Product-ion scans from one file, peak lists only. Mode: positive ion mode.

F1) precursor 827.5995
184.0724 ... 61 | 185.0761 ... 9 | 809.5856 ... 100 | 810.5920 ... 10 | 827.5980 ... 15

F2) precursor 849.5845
86.0973 ... 2 | 146.9805 ... 1 | 184.0724 ... 20 | 250.2520 ... 1 | 506.4815 ... 1 | 507.4977 ... 3 |
665.5109 ... 1 | 666.5118 ... 5 | 789.4989 ... 2 | 790.5054 ... 15 | 791.5026 ... 2 | 831.5725 ... 18 |
832.5798 ... 10 | 849.5788 ... 100

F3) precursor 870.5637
86.0964 ... 2 | 97.1005 ... 1 | 104.1064 ... 1 | 118.1210 ... 1 | 121.0978 ... 1 | 184.0736 ... 1 |
467.2433 ... 1 | 580.3702 ... 1 | 687.4951 ... 6 | 700.4850 ... 1 | 811.4857 ... 16 | 812.4879 ... 2 |
852.6517 ... 1 | 870.5602 ... 100

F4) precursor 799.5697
184.0727 ... 100 | 185.0756 ... 13 | 206.0537 ... 6 | 496.3341 ... 3 | 497.3418 ... 3 | 781.5554 ... 96 |
782.5623 ... 13 | 799.5655 ... 31

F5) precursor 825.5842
184.0723 ... 81 | 185.0751 ... 8 | 807.5710 ... 100 | 808.5809 ... 50 | 825.5805 ... 21

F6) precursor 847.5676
86.0968 ... 3 | 184.0726 ... 9 | 663.4936 ... 1 | 664.4965 ... 5 | 665.5113 ... 1 | 787.4839 ... 1 |
788.4895 ... 14 | 789.4991 ... 3 | 830.5655 ... 3 | 847.5637 ... 100

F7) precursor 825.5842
184.0731 ... 69 | 185.0758 ... 7 | 807.5728 ... 100 | 808.5795 ... 23 | 825.5814 ... 20

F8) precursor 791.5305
184.0708 ... 4 | 664.4650 ... 10 | 723.5395 ... 100 | 724.5381 ... 16 | 791.5302 ... 4

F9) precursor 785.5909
184.0728 ... 100 | 185.0767 ... 14 | 723.5370 ... 3 | 767.5757 ... 65 | 768.5798 ... 7 | 785.5876 ... 76

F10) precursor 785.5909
86.0958 ... 3 | 184.0728 ... 100 | 185.0759 ... 13 | 767.5757 ... 38 | 768.5822 ... 4 | 785.5872 ... 91

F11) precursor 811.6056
184.0726 ... 89 | 185.0751 ... 10 | 779.5427 ... 3 | 793.5908 ... 100 | 794.5869 ... 7 | 811.5967 ... 19

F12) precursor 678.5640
184.0728 ... 100 | 185.0758 ... 15 | 678.5606 ... 19

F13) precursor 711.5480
86.0964 ... 6 | 146.9814 ... 1 | 184.0721 ... 3 | 528.4739 ... 11 | 640.4647 ... 4 | 641.4673 ... 1 |
652.4664 ... 28 | 653.4714 ... 3 | 664.4604 ... 3 | 665.4625 ... 1 | 699.5392 ... 11 | 700.5408 ... 5 |
711.5397 ... 100

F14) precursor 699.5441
86.0961 ... 7 | 146.9809 ... 5 | 184.0714 ... 1 | 516.4747 ... 7 | 640.4660 ... 38 | 641.4683 ... 4 |
699.5407 ... 100

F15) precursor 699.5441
86.0964 ... 5 | 146.9812 ... 3 | 516.4739 ... 8 | 640.4670 ... 35 | 641.4701 ... 4 | 699.5413 ... 100

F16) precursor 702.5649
184.0731 ... 100 | 185.0763 ... 14 | 702.5620 ... 19

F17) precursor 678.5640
184.0724 ... 100 | 185.0757 ... 14 | 678.5612 ... 18

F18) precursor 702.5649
184.0728 ... 100 | 185.0760 ... 13 | 702.5619 ... 18

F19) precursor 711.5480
86.0962 ... 5 | 146.9812 ... 1 | 528.4750 ... 10 | 652.4683 ... 38 | 653.4705 ... 3 | 711.5425 ... 100

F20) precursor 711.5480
86.0965 ... 5 | 146.9813 ... 2 | 528.4749 ... 11 | 652.4678 ... 39 | 653.4700 ... 3 | 711.5422 ... 100

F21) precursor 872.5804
86.0967 ... 2 | 689.5096 ... 7 | 690.5114 ... 1 | 813.5022 ... 14 | 814.5047 ... 2 | 872.5776 ... 100

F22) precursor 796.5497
86.0963 ... 3 | 146.9808 ... 2 | 465.2357 ... 1 | 524.3094 ... 1 | 613.4794 ... 7 | 737.4720 ... 11 |
738.4747 ... 1 | 796.5472 ... 100

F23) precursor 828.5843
86.0963 ... 6 | 184.0726 ... 50 | 185.0753 ... 11 | 388.1850 ... 20 | 500.3097 ... 8 | 501.2558 ... 8 |
559.3220 ... 11 | 585.3520 ... 5 | 613.3450 ... 10 | 628.3936 ... 7 | 643.4169 ... 10 | 672.4192 ... 24 |
810.5906 ... 100 | 811.5923 ... 5

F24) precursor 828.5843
184.0726 ... 58 | 185.0758 ... 13 | 304.0904 ... 5 | 388.1848 ... 18 | 500.3091 ... 9 | 501.2564 ... 9 |
559.3215 ... 13 | 613.3442 ... 10 | 628.3947 ... 7 | 643.4173 ... 10 | 672.4194 ... 16 | 688.4141 ... 5 |
810.5911 ... 100 | 811.5944 ... 6

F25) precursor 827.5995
184.0726 ... 59 | 185.0764 ... 7 | 809.5878 ... 100 | 810.5927 ... 7 | 827.6003 ... 13

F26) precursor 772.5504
184.0773 ... 76 | 772.5475 ... 100

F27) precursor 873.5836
81.0711 ... 1 | 85.1001 ... 1 | 121.0980 ... 1 | 184.0739 ... 1 | 185.0714 ... 1 | 636.8808 ... 1 |
690.5134 ... 6 | 691.5199 ... 1 | 724.5363 ... 1 | 813.5004 ... 2 | 814.5071 ... 17 | 815.5167 ... 5 |
856.5450 ... 1 | 873.5788 ... 100

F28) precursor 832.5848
86.0969 ... 6 | 184.0722 ... 10 | 561.3395 ... 1 | 649.5130 ... 5 | 773.5062 ... 21 | 774.5092 ... 2 |
814.5972 ... 1 | 832.5809 ... 100

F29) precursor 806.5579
184.0727 ... 100 | 660.4579 ... 4 | 661.4667 ... 84 | 662.4724 ... 11 | 706.4642 ... 4 | 806.5540 ... 15

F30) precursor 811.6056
184.0723 ... 89 | 185.0763 ... 10 | 793.5915 ... 100 | 794.5974 ... 13 | 811.5998 ... 46

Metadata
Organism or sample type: Homo sapiens
Acquired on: 6545 Q-TOF LC/MS
Data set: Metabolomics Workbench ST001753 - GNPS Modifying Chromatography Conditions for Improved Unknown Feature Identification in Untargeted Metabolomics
